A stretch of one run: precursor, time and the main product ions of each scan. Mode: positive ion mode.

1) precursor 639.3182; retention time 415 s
mz, Height
435.2181, 5
477.2281, 5
478.2353, 9
479.2432, 9
491.2445, 5
535.2712, 22
536.2720, 4
551.2635, 9
579.2971, 100
580.3000, 20
595.2916, 10
611.2857, 9
621.3112, 5
639.3179, 58

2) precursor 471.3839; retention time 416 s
mz, Height
69.0705, 44
81.0704, 38
83.0860, 27
93.0703, 24
95.0860, 71
97.1016, 27
107.0859, 42
109.1015, 57
121.1014, 100
123.1170, 50
133.1013, 27
135.1169, 49
147.1168, 35
149.1326, 31

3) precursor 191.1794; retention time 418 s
mz, Height
55.0549, 6
69.0705, 22
81.0703, 11
83.0860, 13
93.0703, 19
95.0859, 63
97.1015, 9
107.0858, 36
109.1014, 32
121.1013, 69
123.1169, 6
135.1168, 58
149.1324, 15
191.1794, 100

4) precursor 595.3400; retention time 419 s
mz, Height
262.0857, 25
280.0966, 19
281.1044, 11
294.0760, 45
449.2347, 29
450.2422, 18
451.2511, 24
463.2507, 11
465.2667, 64
467.2824, 100
468.2850, 16
491.2564, 13
511.2718, 14
531.2980, 28

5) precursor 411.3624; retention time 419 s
mz, Height
81.0704, 48
93.0703, 30
95.0859, 97
107.0858, 65
109.1014, 49
121.1013, 59
135.1168, 43
149.1324, 61
161.1324, 32
163.1480, 100
175.1481, 31
177.1637, 36
189.1636, 55
203.1793, 44

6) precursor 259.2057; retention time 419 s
mz, Height
69.0705, 33
71.0497, 21
85.0652, 24
95.0859, 23
119.0856, 42
123.1169, 37
133.1012, 28
145.1011, 33
159.1167, 40
161.1323, 28
175.1480, 100
185.1322, 26
201.1636, 40
259.2053, 62

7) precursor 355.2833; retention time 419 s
mz, Height
67.0548, 42
69.0705, 40
81.0703, 77
83.0860, 35
95.0859, 96
97.1015, 28
107.0858, 35
109.1013, 56
121.1012, 42
123.1168, 33
133.1011, 27
135.1166, 30
149.1325, 26
355.2818, 100

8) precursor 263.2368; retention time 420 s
mz, Height
67.0548, 70
69.0704, 21
79.0547, 14
81.0703, 100
83.0860, 19
93.0702, 22
95.0859, 90
107.0857, 17
109.1014, 53
121.1013, 20
123.1169, 25
133.1011, 19
245.2263, 17
263.2365, 17

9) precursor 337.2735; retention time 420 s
mz, Height
55.0549, 27
57.0342, 31
67.0548, 65
69.0704, 54
79.0547, 15
81.0703, 95
83.0859, 39
93.0702, 26
95.0859, 100
97.1015, 25
107.0857, 18
109.1013, 55
121.1013, 21
123.1169, 26

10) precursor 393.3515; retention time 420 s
mz, Height
81.0703, 59
95.0858, 100
107.0857, 39
109.1013, 60
119.0856, 45
121.1013, 47
123.1168, 37
137.1324, 29
145.1011, 30
149.1323, 38
159.1166, 41
163.1479, 29
187.1479, 36
393.3518, 34

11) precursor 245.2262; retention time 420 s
mz, Height
67.0548, 37
81.0703, 59
93.0702, 52
95.0858, 60
107.0857, 43
119.0855, 43
121.1012, 72
133.1011, 64
147.1166, 55
149.1323, 37
161.1322, 79
163.1479, 43
175.1479, 49
245.2260, 100

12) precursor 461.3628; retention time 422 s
mz, Height
83.0497, 26
83.0860, 27
95.0860, 44
99.0808, 27
107.0858, 29
109.1015, 46
119.0857, 25
121.1014, 32
127.0755, 71
129.0911, 54
133.1013, 37
137.0962, 30
155.1067, 100
197.1535, 27

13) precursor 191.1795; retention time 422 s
mz, Height
55.0550, 8
69.0705, 27
81.0705, 11
83.0860, 14
93.0703, 22
95.0859, 68
97.1016, 10
107.0859, 43
109.1015, 38
121.1013, 77
123.1170, 5
135.1169, 63
149.1326, 14
191.1794, 100

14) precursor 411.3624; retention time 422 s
mz, Height
81.0704, 41
95.0860, 100
107.0859, 63
109.1016, 52
119.0858, 28
121.1014, 55
123.1172, 25
135.1171, 41
149.1326, 44
161.1327, 26
163.1482, 86
175.1483, 28
189.1639, 38
203.1797, 29

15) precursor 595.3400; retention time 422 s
mz, Height
245.0469, 13
261.0786, 17
262.0862, 27
280.0967, 24
281.1046, 17
294.0760, 52
432.1941, 13
449.2352, 73
450.2402, 29
451.2509, 29
463.2516, 14
465.2676, 43
467.2826, 100
468.2875, 17

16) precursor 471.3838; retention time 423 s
mz, Height
69.0705, 27
81.0705, 36
95.0860, 54
107.0859, 45
109.1015, 44
121.1014, 64
123.1171, 25
133.1014, 35
135.1170, 30
145.1013, 53
147.1168, 32
161.1327, 29
187.1481, 62
251.1642, 100

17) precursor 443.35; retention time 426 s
mz, Height
81.0704, 27
83.0861, 38
95.0860, 42
99.0809, 58
107.0859, 30
109.1015, 52
119.0858, 30
121.1014, 50
127.0756, 98
129.0912, 95
133.1013, 47
137.0962, 26
155.1067, 100
205.1589, 28

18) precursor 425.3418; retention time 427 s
mz, Height
81.0703, 26
93.0703, 17
95.0859, 43
99.0808, 74
107.0858, 32
109.1015, 34
119.0856, 18
121.1014, 37
127.0754, 100
133.1012, 28
135.1169, 19
147.1167, 16
161.1324, 17
189.1636, 30

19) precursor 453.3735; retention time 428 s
mz, Height
69.0705, 40
81.0705, 61
95.0860, 93
107.0859, 69
109.1015, 100
119.0858, 38
121.1015, 79
123.1172, 48
133.1014, 44
135.1169, 40
145.1013, 38
147.1171, 40
149.1326, 35
159.1169, 48

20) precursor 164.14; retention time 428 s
mz, Height
72.9378, 18
90.9482, 7
93.0704, 1
99.9484, 2
107.0860, 3
113.9641, 66
115.9432, 2
131.9744, 17
133.9538, 2
140.9847, 1
164.1436, 100

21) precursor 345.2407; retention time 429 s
mz, Height
86.0605, 3
93.0703, 4
109.1016, 5
165.0209, 4
345.2408, 100

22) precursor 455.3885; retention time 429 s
mz, Height
67.0549, 38
69.0706, 32
81.0705, 63
93.0704, 31
95.0860, 94
107.0860, 57
109.1016, 100
121.1015, 61
123.1171, 56
133.1014, 31
135.1170, 40
147.1169, 36
149.1327, 33
161.1326, 32

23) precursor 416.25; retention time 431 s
mz, Height
95.0859, 3
107.0859, 2
109.1013, 2
119.0856, 2
121.1013, 3
135.1167, 2
163.0387, 2
165.0545, 100
166.0579, 14
189.1640, 6
191.1794, 12
192.1826, 3

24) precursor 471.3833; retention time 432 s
mz, Height
69.0705, 35
81.0704, 55
83.0861, 33
93.0703, 34
95.0859, 100
107.0858, 71
109.1014, 84
119.0857, 40
121.1011, 71
123.1170, 63
133.1010, 48
135.1168, 47
147.1169, 50
149.1326, 35

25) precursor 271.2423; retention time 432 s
mz, Height
81.0704, 44
95.0860, 55
107.0858, 34
109.1015, 49
119.0858, 35
121.1014, 36
133.1013, 33
135.1169, 27
147.1169, 33
149.1326, 28
161.1326, 30
201.1640, 30
215.1795, 38
271.2421, 100

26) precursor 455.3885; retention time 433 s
mz, Height
69.0705, 41
81.0704, 60
93.0704, 35
95.0860, 100
107.0859, 72
109.1015, 90
119.0858, 36
121.1014, 63
123.1170, 76
133.1013, 38
135.1169, 46
147.1169, 45
149.1325, 38
161.1325, 43

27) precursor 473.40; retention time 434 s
mz, Height
69.0705, 30
81.0704, 49
83.0861, 24
93.0704, 21
95.0860, 100
107.0859, 48
109.1016, 72
119.0858, 21
121.1015, 40
123.1171, 73
133.1015, 26
135.1169, 29
147.1170, 23
161.1327, 20

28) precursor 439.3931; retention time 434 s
mz, Height
69.0704, 52
81.0703, 63
95.0858, 100
97.1014, 53
107.0857, 90
109.1014, 97
119.0856, 45
121.1012, 76
123.1168, 62
133.1011, 48
135.1167, 71
149.1323, 59
163.1480, 46
203.1793, 66

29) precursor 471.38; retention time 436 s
mz, Height
69.0706, 33
81.0704, 36
93.0703, 35
95.0860, 55
107.0859, 79
109.1015, 48
119.0857, 20
121.1014, 51
123.1171, 30
133.1013, 25
135.1170, 35
147.1169, 38
149.1326, 28
163.1482, 100

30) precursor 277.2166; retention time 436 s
mz, Height
67.0549, 74
69.0706, 38
79.0548, 47
81.0705, 100
93.0704, 97
95.0860, 85
105.0703, 48
107.0859, 63
109.1015, 44
119.0857, 46
121.1015, 38
133.1013, 45
135.1170, 32
147.1169, 35

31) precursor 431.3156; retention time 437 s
mz, Height
67.0548, 11
69.0705, 9
81.0704, 12
85.0288, 28
95.0858, 20
107.0857, 13
109.1013, 18
111.0442, 100
119.0855, 8
121.1012, 10
123.1169, 12
133.1012, 13
151.1116, 9
431.3154, 31

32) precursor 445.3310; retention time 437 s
mz, Height
69.0705, 65
81.0704, 65
83.0859, 55
95.0858, 100
97.1014, 69
107.0857, 82
109.1014, 81
119.0857, 55
121.1013, 98
123.1169, 49
133.1012, 68
135.1167, 92
147.1166, 76
445.3329, 87

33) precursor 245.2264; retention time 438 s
mz, Height
81.0704, 26
95.0860, 37
107.0858, 25
109.1015, 37
121.1014, 28
123.1170, 29
135.1169, 30
149.1325, 32
161.1325, 29
163.1481, 40
175.1482, 49
189.1638, 52
203.1795, 24
245.2264, 100

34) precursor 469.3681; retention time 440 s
mz, Height
69.0705, 32
81.0704, 44
95.0860, 38
107.0859, 35
109.1015, 31
119.0857, 26
121.1013, 34
133.1012, 26
135.1169, 27
161.0960, 35
175.1482, 28
203.1430, 31
221.1535, 20
249.1484, 100

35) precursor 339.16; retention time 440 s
mz, Height
159.0110, 22
169.0317, 18
171.0112, 21
172.9904, 21
173.0268, 16
176.9855, 54
185.0270, 15
187.0061, 35
189.0056, 19
191.0010, 100
201.0218, 16
203.0011, 15
205.0169, 21
227.0374, 16

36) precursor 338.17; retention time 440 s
mz, Height
157.0158, 22
167.0365, 17
169.0158, 23
170.9950, 25
171.0314, 17
174.9901, 54
176.9853, 18
183.0314, 17
185.0108, 35
189.0057, 100
191.0008, 35
199.0263, 18
203.0210, 27
225.0420, 17

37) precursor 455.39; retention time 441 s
mz, Height
67.0549, 29
69.0706, 33
81.0705, 56
95.0861, 100
107.0860, 65
109.1016, 94
119.0860, 30
121.1016, 65
123.1171, 56
133.1014, 36
135.1171, 37
147.1173, 31
161.1329, 30
163.1486, 29

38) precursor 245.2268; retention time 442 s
mz, Height
81.0705, 50
95.0860, 58
105.0703, 35
107.0860, 36
109.1016, 40
119.0859, 47
121.1015, 48
133.1014, 64
147.1170, 55
149.1327, 35
161.1327, 67
163.1483, 38
175.1484, 51
245.2268, 100

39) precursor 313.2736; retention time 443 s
mz, Height
55.0549, 9
57.0342, 29
57.0706, 100
67.0548, 15
69.0705, 17
71.0861, 71
81.0704, 25
83.0860, 20
85.1016, 44
89.0601, 8
95.0859, 36
97.1015, 9
109.1014, 18
313.2740, 11

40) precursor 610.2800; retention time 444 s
mz, Height
476.2140, 21
477.2216, 22
485.2344, 49
486.2442, 27
503.2457, 24
515.2451, 52
516.2487, 34
531.2402, 100
532.2435, 67
550.2573, 46
551.2621, 25
559.2349, 55
560.2380, 41
591.2606, 21

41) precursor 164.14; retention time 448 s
mz, Height
63.9184, 2
72.9378, 17
90.9482, 7
99.9484, 2
107.0859, 2
113.9640, 65
115.9428, 2
131.9744, 17
164.1435, 100

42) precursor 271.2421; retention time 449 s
mz, Height
81.0704, 31
95.0859, 36
105.0701, 20
107.0858, 23
109.1014, 55
119.0857, 19
121.1014, 25
149.1325, 69
161.1324, 30
163.1481, 37
175.1481, 38
201.1638, 23
215.1794, 28
271.2419, 100

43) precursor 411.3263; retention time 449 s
mz, Height
81.0704, 50
95.0859, 100
99.0808, 79
107.0857, 51
109.1014, 80
119.0857, 41
121.1013, 71
123.1170, 45
133.1012, 48
135.1168, 62
147.1168, 46
149.1325, 41
161.1325, 50
393.3128, 47

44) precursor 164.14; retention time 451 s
mz, Height
72.9376, 14
81.0703, 2
90.9480, 6
93.0702, 1
95.0858, 1
99.9482, 1
107.0857, 3
113.9638, 52
115.9428, 2
121.1013, 1
131.9741, 14
133.9536, 1
140.9841, 2
164.1431, 100

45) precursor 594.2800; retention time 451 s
mz, Height
447.2148, 5
459.2154, 3
460.2244, 16
461.2307, 18
462.2363, 7
492.2537, 5
505.2200, 9
506.2236, 4
533.2545, 100
534.2573, 65
535.2614, 6
564.2350, 4
565.2772, 4
594.2787, 54

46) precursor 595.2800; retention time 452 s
mz, Height
448.2201, 4
460.2223, 5
461.2289, 16
462.2351, 14
463.2405, 4
474.2384, 3
493.2588, 4
506.2235, 8
533.2554, 8
534.2578, 100
535.2609, 39
536.2627, 3
565.2380, 4
595.2819, 38

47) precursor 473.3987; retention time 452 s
mz, Height
69.0705, 29
81.0703, 41
83.0859, 24
93.0702, 24
95.0859, 100
107.0857, 46
109.1015, 71
119.0856, 22
121.1013, 46
123.1169, 71
133.1011, 30
135.1166, 30
147.1167, 24
149.1323, 26

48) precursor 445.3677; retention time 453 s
mz, Height
55.0549, 8
57.0706, 7
69.0705, 21
81.0704, 8
83.0860, 13
95.0858, 8
97.1015, 8
109.1014, 6
149.0961, 8
163.1116, 9
165.0909, 100
177.0909, 8
191.1065, 9
205.1222, 10

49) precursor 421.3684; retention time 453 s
mz, Height
69.0705, 61
81.0704, 22
83.0860, 45
95.0859, 27
97.1015, 32
139.0753, 100
151.1118, 26
167.1066, 33
181.1221, 60
195.1379, 69
209.1534, 39
223.1688, 24
265.2160, 25
403.3569, 32

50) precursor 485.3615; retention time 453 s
mz, Height
69.0705, 33
81.0704, 48
83.0860, 29
93.0704, 29
95.0859, 69
107.0857, 40
109.1015, 57
119.0855, 37
121.1015, 50
123.1173, 34
133.1009, 29
135.1168, 33
147.1172, 28
485.3629, 100

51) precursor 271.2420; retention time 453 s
mz, Height
81.0704, 27
95.0860, 44
107.0858, 33
109.1016, 56
119.0859, 28
121.1015, 32
123.1170, 25
147.1168, 30
149.1326, 51
161.1326, 39
175.1484, 38
201.1640, 25
215.1797, 33
271.2419, 100

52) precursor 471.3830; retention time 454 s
mz, Height
63.9527, 25
69.0704, 22
81.0703, 31
83.0859, 19
93.0702, 26
95.0858, 51
107.0857, 64
109.1013, 41
119.0856, 23
121.1012, 38
123.1167, 26
135.1167, 29
147.1167, 24
163.1479, 100

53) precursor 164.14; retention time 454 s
mz, Height
63.9193, 2
72.9377, 16
90.9480, 7
95.0494, 3
99.9483, 1
107.0858, 3
113.9639, 63
115.9430, 2
131.9742, 15
133.9534, 1
135.1041, 1
154.9903, 1
164.1433, 100

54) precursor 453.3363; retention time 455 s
mz, Height
81.0704, 60
93.0704, 48
95.0860, 100
107.0858, 96
109.1015, 81
119.0857, 45
121.1013, 69
123.1171, 51
133.1012, 52
135.1170, 55
159.1168, 53
163.1479, 77
311.2370, 71
453.3335, 66

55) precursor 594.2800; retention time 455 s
mz, Height
447.2156, 5
459.2191, 4
460.2247, 14
461.2320, 20
462.2348, 5
492.2503, 4
493.2577, 3
505.2169, 8
506.2273, 4
533.2549, 100
534.2581, 61
535.2612, 6
564.2354, 4
594.2794, 54

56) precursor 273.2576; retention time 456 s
mz, Height
69.0704, 25
81.0703, 26
93.0702, 11
95.0858, 31
107.0858, 25
109.1014, 29
121.1013, 22
123.1169, 13
135.1168, 17
149.1324, 41
163.1480, 100
191.1793, 13
203.1792, 12
273.2574, 14

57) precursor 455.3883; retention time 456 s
mz, Height
69.0704, 42
81.0703, 59
95.0858, 99
107.0857, 65
109.1013, 100
119.0855, 37
121.1012, 73
123.1169, 75
133.1011, 47
135.1166, 50
147.1167, 46
149.1321, 36
161.1324, 36
175.1483, 36

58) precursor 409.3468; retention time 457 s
mz, Height
69.0704, 44
81.0703, 100
83.0859, 77
95.0858, 93
107.0857, 49
109.1014, 67
119.0856, 34
121.1011, 43
123.1167, 33
133.1012, 34
135.1165, 31
161.1324, 29
189.1635, 37
409.3458, 80

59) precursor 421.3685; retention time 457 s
mz, Height
69.0704, 86
81.0703, 34
83.0859, 75
95.0858, 53
97.1015, 51
109.1012, 40
139.0752, 100
151.1117, 39
167.1065, 37
181.1221, 92
195.1378, 98
209.1533, 60
265.2160, 37
403.3573, 41

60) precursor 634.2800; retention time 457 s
mz, Height
446.2086, 3
447.2174, 8
473.1937, 11
474.2023, 9
475.2119, 16
487.2123, 9
501.2345, 5
519.2385, 5
533.2132, 6
547.2756, 26
561.2477, 3
575.2650, 100
579.2579, 3
607.2932, 9

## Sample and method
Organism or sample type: Euphorbiaceae
Instrument: Q-Exactive Plus
Preparation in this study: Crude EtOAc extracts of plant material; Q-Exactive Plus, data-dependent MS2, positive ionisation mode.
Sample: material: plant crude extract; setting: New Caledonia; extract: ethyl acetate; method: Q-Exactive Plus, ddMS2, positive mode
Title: New Caledonian Euphorbiaceae part1
